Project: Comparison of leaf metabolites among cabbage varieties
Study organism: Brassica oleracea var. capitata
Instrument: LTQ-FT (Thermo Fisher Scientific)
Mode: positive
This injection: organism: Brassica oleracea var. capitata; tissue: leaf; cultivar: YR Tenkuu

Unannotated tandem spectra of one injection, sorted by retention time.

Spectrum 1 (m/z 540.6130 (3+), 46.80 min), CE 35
#mz, RA
329.216, 29
335.946, 21
368.167, 17
369.631, 88
386.176, 82
408.317, 33
418.318, 21
419.092, 36
428.311, 14
439.892, 15
443.242, 16
453.160, 78
458.938, 25
465.237, 23
477.421, 29
482.989, 58
495.791, 34
496.440, 24
504.792, 29
523.107, 100
680.171, 17
721.670, 22

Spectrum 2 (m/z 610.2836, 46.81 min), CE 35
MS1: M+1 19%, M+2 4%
#mz, RA
174.156, 2
195.148, 14
224.167, 3
236.178, 8
348.183, 2
365.253, 12
366.194, 4
368.178, 10
369.266, 3
397.244, 96
398.247, 26
434.112, 2
436.169, 14
437.280, 3
448.242, 100
449.220, 23
577.231, 23
578.318, 10
591.313, 3
592.326, 4

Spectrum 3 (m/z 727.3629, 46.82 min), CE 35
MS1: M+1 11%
#mz, RA
251.297, 13
327.303, 11
370.017, 14
453.766, 17
531.387, 11
567.755, 12
585.572, 27
586.589, 13
610.331, 65
614.454, 100
615.261, 26
625.385, 11
626.426, 28
628.548, 18
629.331, 53
647.697, 21
653.079, 11
671.369, 28
677.745, 12
679.558, 13
708.278, 30
709.280, 15

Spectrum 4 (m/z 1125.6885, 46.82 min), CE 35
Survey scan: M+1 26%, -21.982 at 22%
#mz, RA
865.585, 2
995.559, 5
996.672, 5
1038.670, 2
1039.635, 3
1065.886, 9
1066.648, 57
1067.629, 100
1096.597, 3
1097.738, 4
1106.616, 14
1107.632, 24

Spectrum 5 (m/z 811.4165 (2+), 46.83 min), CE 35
#mz, RA
308.208, 3
665.847, 7
666.466, 11
679.851, 26
680.502, 38
722.475, 9
723.196, 10
728.003, 7
736.618, 100
737.428, 30
788.325, 22
793.160, 4
793.984, 11
801.736, 6
1065.569, 7
1066.495, 5
1164.532, 14
1165.569, 17
1166.574, 5
1221.600, 7
1222.573, 8
1223.611, 4

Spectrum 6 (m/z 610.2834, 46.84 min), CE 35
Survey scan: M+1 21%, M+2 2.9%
#mz, RA
195.074, 14
224.145, 3
236.188, 7
365.252, 13
366.256, 4
368.267, 9
397.245, 100
398.251, 23
434.233, 2
436.245, 13
437.316, 3
448.217, 99
449.186, 23
577.277, 24
578.289, 8
592.304, 3

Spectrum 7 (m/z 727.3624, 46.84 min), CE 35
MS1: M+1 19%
#mz, RA
280.247, 18
433.108, 18
439.280, 15
471.134, 21
488.707, 13
500.327, 14
543.415, 25
610.263, 19
614.443, 48
615.294, 100
628.288, 70
629.508, 72
638.563, 21
653.676, 13
665.409, 29
668.266, 19
681.651, 26
684.268, 26
691.190, 23
694.495, 22
699.437, 16
708.506, 28

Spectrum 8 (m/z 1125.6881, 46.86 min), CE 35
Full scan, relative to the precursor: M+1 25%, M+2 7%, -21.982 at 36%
#mz, RA
995.887, 6
996.703, 5
1038.699, 2
1039.700, 4
1063.668, 2
1065.960, 9
1066.776, 75
1067.700, 100
1096.696, 4
1097.748, 4
1106.571, 15
1107.673, 32

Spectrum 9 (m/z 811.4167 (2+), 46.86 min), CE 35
#mz, RA
666.086, 12
666.943, 5
680.126, 51
680.983, 10
722.686, 15
723.471, 5
727.924, 5
736.632, 100
737.442, 23
787.824, 7
788.574, 14
793.360, 7
794.015, 7
801.778, 5
994.462, 4
1065.474, 7
1066.482, 6
1164.519, 14
1165.539, 14
1166.586, 3
1221.543, 6
1222.657, 4

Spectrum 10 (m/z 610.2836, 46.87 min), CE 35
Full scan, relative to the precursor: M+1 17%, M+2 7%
#mz, RA
174.145, 3
195.134, 14
236.212, 7
365.248, 12
366.219, 5
368.115, 11
369.176, 3
397.246, 100
398.270, 28
434.193, 3
436.143, 15
437.309, 4
448.275, 100
449.336, 22
577.267, 21
578.309, 9
592.226, 4

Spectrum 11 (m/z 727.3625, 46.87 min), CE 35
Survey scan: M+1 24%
#mz, RA
259.244, 9
299.134, 22
317.239, 10
325.354, 11
533.419, 10
585.300, 12
585.982, 23
597.400, 26
609.425, 17
610.328, 25
614.304, 10
615.546, 100
629.430, 73
632.472, 17
641.450, 9
658.979, 12
681.025, 24
685.277, 11
697.890, 12
699.984, 15
708.510, 23
709.562, 9

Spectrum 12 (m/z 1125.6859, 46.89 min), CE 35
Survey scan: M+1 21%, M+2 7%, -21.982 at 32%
#mz, RA
995.587, 3
996.665, 6
1039.662, 4
1063.679, 3
1066.045, 11
1066.793, 48
1067.618, 100
1097.629, 3
1106.885, 10
1107.695, 24

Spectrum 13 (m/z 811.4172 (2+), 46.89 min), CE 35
#mz, RA
308.243, 2
538.225, 2
666.205, 14
680.158, 49
680.967, 15
722.779, 14
728.477, 4
736.701, 100
737.492, 25
788.278, 18
789.116, 7
793.698, 8
994.464, 3
995.520, 2
1065.422, 6
1066.452, 7
1067.570, 3
1164.489, 14
1165.652, 13
1166.590, 7
1221.666, 3
1222.566, 8

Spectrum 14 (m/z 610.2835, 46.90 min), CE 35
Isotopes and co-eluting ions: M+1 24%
#mz, RA
174.154, 3
195.117, 14
224.141, 2
236.163, 7
365.258, 11
366.340, 5
368.188, 12
369.275, 2
397.282, 98
398.238, 25
434.181, 2
436.135, 14
437.235, 3
448.269, 100
449.273, 22
577.270, 26
578.282, 9
592.217, 2

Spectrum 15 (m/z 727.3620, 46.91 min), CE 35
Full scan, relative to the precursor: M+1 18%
#mz, RA
245.244, 22
299.194, 34
360.923, 23
373.452, 57
399.080, 38
417.487, 23
471.019, 37
503.169, 39
515.401, 59
573.620, 26
607.417, 39
609.496, 27
610.313, 30
613.355, 23
614.512, 51
615.430, 100
628.636, 59
629.542, 83
653.513, 35
657.034, 32
708.402, 72
709.382, 40

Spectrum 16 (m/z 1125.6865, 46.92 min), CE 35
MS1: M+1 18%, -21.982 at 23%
#mz, RA
864.521, 2
995.668, 5
996.663, 6
1038.619, 3
1039.680, 4
1066.586, 92
1067.598, 100
1096.647, 4
1097.750, 4
1106.676, 19
1107.669, 26

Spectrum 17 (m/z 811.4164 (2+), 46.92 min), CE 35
#mz, RA
665.829, 8
666.582, 8
679.858, 24
680.475, 36
722.722, 12
723.518, 3
727.837, 3
736.672, 100
737.521, 17
788.173, 21
789.120, 3
793.344, 7
794.096, 3
801.735, 6
994.467, 4
1065.523, 5
1066.524, 5
1164.538, 15
1165.548, 12
1166.572, 4
1221.636, 8
1222.602, 5

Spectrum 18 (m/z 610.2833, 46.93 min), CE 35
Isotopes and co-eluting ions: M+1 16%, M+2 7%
#mz, RA
195.057, 15
224.277, 3
236.213, 7
348.230, 3
365.188, 12
366.196, 5
368.150, 11
369.122, 2
380.283, 2
397.206, 100
398.212, 26
413.296, 2
434.227, 3
435.535, 2
436.212, 14
437.288, 4
448.231, 96
449.263, 23
577.282, 23
578.318, 8
591.174, 3
592.202, 3

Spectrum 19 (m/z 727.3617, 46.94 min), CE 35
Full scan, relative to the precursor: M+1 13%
#mz, RA
215.108, 17
327.205, 15
352.164, 17
355.341, 9
358.085, 8
423.145, 12
445.258, 11
585.538, 12
597.579, 29
601.368, 15
609.614, 9
610.482, 29
611.623, 19
614.374, 24
615.458, 100
628.533, 11
629.506, 44
635.606, 9
653.275, 18
695.560, 8
708.576, 25
709.236, 12

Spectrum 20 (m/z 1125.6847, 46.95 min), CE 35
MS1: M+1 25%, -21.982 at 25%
#mz, RA
995.593, 7
996.693, 4
1038.674, 3
1039.639, 2
1066.605, 100
1067.606, 68
1096.651, 3
1097.642, 2
1106.695, 21
1107.697, 18

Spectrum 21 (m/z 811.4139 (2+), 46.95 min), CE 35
#mz, RA
308.150, 5
665.814, 7
666.428, 14
680.110, 70
680.952, 14
722.618, 14
723.503, 4
727.750, 7
736.260, 59
736.991, 100
788.219, 25
789.082, 5
793.567, 14
801.668, 7
994.422, 4
1065.533, 10
1066.552, 8
1164.493, 23
1165.557, 16
1166.612, 6
1221.697, 9
1222.669, 8

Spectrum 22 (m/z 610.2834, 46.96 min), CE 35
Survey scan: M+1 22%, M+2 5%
#mz, RA
174.158, 2
195.103, 16
236.121, 7
336.378, 2
365.238, 12
366.265, 6
368.190, 11
369.187, 3
397.271, 100
398.352, 28
434.218, 3
435.521, 2
436.210, 12
437.327, 4
448.206, 95
449.210, 32
577.282, 25
578.336, 10
591.335, 3
592.204, 4

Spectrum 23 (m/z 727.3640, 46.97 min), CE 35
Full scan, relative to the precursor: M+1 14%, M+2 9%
#mz, RA
317.311, 23
327.173, 16
329.224, 19
372.433, 22
384.971, 44
457.398, 27
485.315, 15
516.622, 28
556.649, 15
610.288, 100
612.554, 22
614.535, 27
615.307, 41
620.222, 17
628.519, 68
629.579, 43
650.298, 14
658.886, 13
681.165, 31
697.711, 29
708.886, 42
709.619, 36

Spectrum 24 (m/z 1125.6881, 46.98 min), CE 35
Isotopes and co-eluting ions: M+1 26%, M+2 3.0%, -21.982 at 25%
#mz, RA
864.438, 2
995.562, 4
996.584, 6
1039.703, 3
1065.939, 8
1066.669, 61
1067.600, 100
1096.719, 3
1097.650, 4
1106.654, 15
1107.684, 26

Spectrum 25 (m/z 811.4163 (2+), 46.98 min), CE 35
#mz, RA
666.020, 12
667.040, 3
680.069, 44
681.005, 9
722.344, 6
723.122, 8
727.741, 5
736.606, 100
737.447, 21
787.888, 8
788.587, 12
793.126, 6
794.016, 5
801.991, 3
994.360, 4
1065.451, 7
1066.538, 4
1164.557, 15
1165.583, 12
1166.626, 3
1221.575, 6
1222.599, 4

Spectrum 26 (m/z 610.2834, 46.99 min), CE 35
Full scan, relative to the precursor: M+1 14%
#mz, RA
174.139, 3
195.091, 14
224.209, 3
236.119, 6
365.243, 12
366.318, 4
368.206, 11
369.306, 3
380.301, 2
397.286, 97
398.289, 24
404.131, 2
434.230, 3
436.126, 14
437.255, 3
448.241, 100
449.223, 23
577.293, 22
578.388, 8
592.237, 3

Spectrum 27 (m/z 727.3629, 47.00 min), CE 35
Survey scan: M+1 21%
#mz, RA
335.107, 26
479.236, 31
486.927, 21
503.607, 24
510.200, 23
525.769, 23
526.550, 25
541.385, 28
592.307, 20
597.543, 40
610.383, 100
614.634, 59
615.615, 83
628.555, 28
629.544, 79
632.624, 36
638.561, 43
651.374, 30
666.373, 58
683.023, 19
709.392, 43
713.825, 22

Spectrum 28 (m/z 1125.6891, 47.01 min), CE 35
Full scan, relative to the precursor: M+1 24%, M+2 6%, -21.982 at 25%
#mz, RA
865.474, 3
995.589, 7
996.584, 6
1038.682, 3
1039.584, 4
1066.576, 90
1067.599, 100
1096.617, 4
1097.648, 4
1106.609, 19
1107.709, 26

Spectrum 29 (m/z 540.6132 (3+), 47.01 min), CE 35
#mz, RA
227.324, 41
249.407, 32
251.367, 16
255.046, 33
283.614, 68
327.282, 61
335.509, 21
378.774, 33
395.471, 29
407.482, 58
424.673, 20
434.969, 100
472.157, 32
484.102, 34
496.041, 91
504.865, 20
509.479, 33
513.664, 19
522.441, 93
523.281, 32
557.276, 64
679.960, 19

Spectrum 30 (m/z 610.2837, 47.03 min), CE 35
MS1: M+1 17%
#mz, RA
174.133, 3
195.110, 14
236.209, 8
365.242, 12
366.287, 5
368.261, 11
369.288, 3
397.263, 100
398.292, 26
434.170, 3
436.118, 16
437.246, 3
448.238, 100
449.228, 25
577.288, 21
578.285, 10
591.235, 2
592.248, 3
